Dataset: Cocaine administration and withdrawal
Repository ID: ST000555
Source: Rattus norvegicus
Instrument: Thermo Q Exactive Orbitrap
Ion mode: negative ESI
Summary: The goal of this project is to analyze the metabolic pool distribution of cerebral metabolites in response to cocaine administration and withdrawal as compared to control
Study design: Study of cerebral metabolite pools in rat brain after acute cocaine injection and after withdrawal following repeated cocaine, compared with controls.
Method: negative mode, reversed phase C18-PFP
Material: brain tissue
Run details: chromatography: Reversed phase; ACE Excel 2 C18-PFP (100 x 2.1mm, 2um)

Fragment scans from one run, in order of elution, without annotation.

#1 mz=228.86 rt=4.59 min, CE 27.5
188.87 999
184.90 561
211.19 328
184.25 261
183.00 136
210.35 104
189.85 51

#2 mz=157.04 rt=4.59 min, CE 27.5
157.04 999
112.98 18
138.73 12

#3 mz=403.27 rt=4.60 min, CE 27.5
223.16 999
222.17 739
301.19 481
357.98 355
385.20 291
384.41 273
342.22 249
372.00 212
285.24 189
386.15 186
142.78 178
335.14 175
224.11 167
328.24 162

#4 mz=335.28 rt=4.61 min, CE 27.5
295.04 999
317.27 307
275.15 262
257.25 116
273.29 110
187.11 103
316.12 89
291.23 68
318.27 60
290.22 53
272.45 52

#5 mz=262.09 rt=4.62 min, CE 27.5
180.94 999
79.94 165
182.04 100

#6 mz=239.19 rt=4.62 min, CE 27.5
221.12 999
128.92 725
195.12 78
223.09 54
222.08 48

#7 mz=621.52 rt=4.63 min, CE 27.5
535.49 999
559.46 637
603.45 461
536.44 260
560.40 185
604.46 135

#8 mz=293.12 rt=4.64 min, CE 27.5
236.05 999
221.12 272

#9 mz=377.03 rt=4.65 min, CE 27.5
315.05 999
358.94 82
293.06 46

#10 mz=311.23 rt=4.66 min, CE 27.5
249.24 999
293.24 432
250.22 130
294.13 61

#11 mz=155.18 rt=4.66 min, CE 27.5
155.25 999
137.13 51
126.95 38
111.13 27
146.11 22
128.06 12
71.14 12
112.11 12
113.26 12
110.35 11
113.96 6
125.03 5
118.96 4
122.97 4

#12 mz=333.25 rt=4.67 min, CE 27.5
287.19 999
285.19 579
288.24 199
286.27 150
205.12 99
315.29 61
217.13 42
203.04 42
283.29 41
